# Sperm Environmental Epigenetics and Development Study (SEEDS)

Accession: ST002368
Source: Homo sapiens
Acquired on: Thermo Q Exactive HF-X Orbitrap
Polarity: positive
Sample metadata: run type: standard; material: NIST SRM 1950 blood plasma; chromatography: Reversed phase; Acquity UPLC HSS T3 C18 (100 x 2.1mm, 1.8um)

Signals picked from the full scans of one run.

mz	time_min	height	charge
780.5521	18.47	6.2e6	1
814.5730	18.47	6.0e6	-
140.0683	18.47	2.2e6	-
91.0543	18.47	1.9e6	-
441.2975	18.47	1.6e6	-
95.0856	18.47	1.4e6	-
109.1013	18.47	9.1e5	-
82.9449	18.47	4.9e5	-
366.3365	18.47	4.7e5	-
87.0998	18.47	4.1e5	-
792.5917	18.49	5.9e6	1
301.1409	18.49	1.7e6	-
335.1252	18.49	1.6e6	-
434.2632	18.49	8.6e5	-
142.0864	18.49	5.6e5	-
237.1460	18.49	5.5e5	-
255.1565	18.49	4.4e5	-
103.9304	18.49	4.2e5	-
412.7588	18.52	2.5e6	-
211.1304	18.52	4.9e5	-
750.5439	18.54	1.2e6	-
150.9700	18.54	1.1e6	-
409.2549	18.57	6.2e6	2
757.6224	18.57	2.1e6	-
478.3293	18.59	9.1e6	1
371.2090	18.59	3.9e6	-
407.7557	18.59	3.4e6	2
339.1827	18.59	3.0e6	-
408.7558	18.59	2.5e6	-
313.9565	18.59	5.6e5	-
186.0297	18.59	4.5e5	-
161.0111	18.62	4.9e5	-
124.9300	18.62	4.5e5	-
339.9633	18.62	3.6e5	-
794.6067	18.65	9.8e6	1
167.9879	18.65	7.3e6	-
425.7664	18.65	2.0e6	-
76.0474	18.65	3.3e5	-
816.5886	18.67	3.5e6	-
85.0648	18.67	5.4e5	-
215.0526	18.67	5.1e5	-
195.0629	18.67	4.6e5	-
125.0575	18.67	3.3e5	-
770.6068	18.70	2.3e6	-
166.9897	18.70	1.9e6	-
820.5828	18.70	7.0e5	-
319.9569	18.70	5.4e5	-
133.0026	18.70	5.3e5	-
197.9826	18.70	5.2e5	-
203.9933	18.70	5.0e5	-
141.0312	18.70	4.5e5	-
155.0069	18.70	4.1e5	-
288.0050	18.70	3.6e5	-
504.3449	18.73	1.6e6	-
103.9303	18.73	4.5e5	-
132.9780	18.73	4.2e5	-
162.1278	18.73	4.1e5	-
433.7639	18.75	4.7e6	-
434.2633	18.75	4.2e6	-
421.7636	18.80	8.5e6	2
506.3607	18.80	6.0e6	1
337.1669	18.80	5.8e6	-
420.7634	18.80	3.2e6	2
87.3980	18.80	2.4e6	-
339.1625	18.80	2.2e6	-
404.7884	18.80	1.0e6	-
809.6540	18.86	1.7e6	-
87.0818	18.86	8.4e5	-
137.9545	18.86	4.0e5	-
836.6175	18.88	4.3e6	-
325.9837	18.88	6.1e5	-
393.2093	18.88	4.6e5	-
744.5911	18.91	2.4e6	-
166.9915	18.91	6.5e5	-
366.3366	18.91	5.5e5	-
240.1650	18.91	5.1e5	-
116.9639	18.91	4.9e5	-
223.0474	18.91	4.7e5	-
186.0297	18.91	4.6e5	-
191.0212	18.91	4.2e5	-
774.6016	18.93	1.5e6	-
82.9449	18.93	6.7e5	-
759.8647	18.93	5.2e5	-
429.3727	18.96	2.5e6	-
483.3810	18.96	9.9e5	-
818.6053	18.96	7.6e5	-
164.9907	18.96	5.5e5	-
278.9983	18.96	5.1e5	-
199.0165	18.96	4.9e5	-
91.0948	18.96	4.8e5	-
179.1043	18.96	3.9e5	-
613.4806	18.99	3.1e6	1
226.9514	18.99	6.4e5	-
174.0818	18.99	6.2e5	-
219.1743	18.99	4.7e5	-
339.9630	19.01	5.6e5	-
97.0649	19.01	5.0e5	-
111.0917	19.01	5.0e5	-
125.0575	19.01	4.6e5	-
104.0706	19.01	4.5e5	-
746.6065	19.04	3.9e6	1
506.3608	19.04	2.5e6	-
435.2710	19.04	2.3e6	-
433.7713	19.04	1.6e6	-
158.9983	19.04	5.5e5	-
663.4541	19.07	8.4e6	1
796.6224	19.07	1.4e6	-
168.9769	19.07	8.9e5	-
639.4963	19.09	6.3e6	1
794.6064	19.09	2.8e6	-
218.1080	19.09	4.9e5	-
759.6379	19.12	5.4e6	1
781.6199	19.15	2.8e6	1
762.6011	19.15	2.4e6	-
408.2821	19.15	7.3e5	-
180.1359	19.15	6.6e5	-
139.9879	19.15	5.6e5	-
234.0269	19.15	4.9e5	-
770.6066	19.17	1.2e6	-
223.0272	19.17	5.2e5	-
87.0998	19.17	5.0e5	-
167.1047	19.17	4.4e5	-
166.9901	19.20	2.1e6	-
213.1461	19.20	6.4e5	-
758.3673	19.20	5.8e5	-
236.0426	19.20	5.3e5	-
150.1126	19.20	4.8e5	-
589.4806	19.23	9.2e6	-
168.9761	19.23	9.7e5	-
188.9850	19.25	3.7e5	-
796.6225	19.28	5.4e6	1
87.0822	19.28	6.2e5	-
211.1304	19.28	5.1e5	-
141.0911	19.28	4.6e5	-
810.5992	19.33	9.0e6	1
785.6538	19.33	8.4e6	1
807.6359	19.33	3.7e6	1
506.3609	19.33	3.2e6	-
421.2899	19.33	2.8e6	2
423.2706	19.33	2.0e6	-
420.2896	19.33	1.7e6	-
421.7713	19.33	1.7e6	-
772.6223	19.36	1.2e6	-
434.2977	19.43	6.8e6	-
434.7977	19.43	6.6e6	-
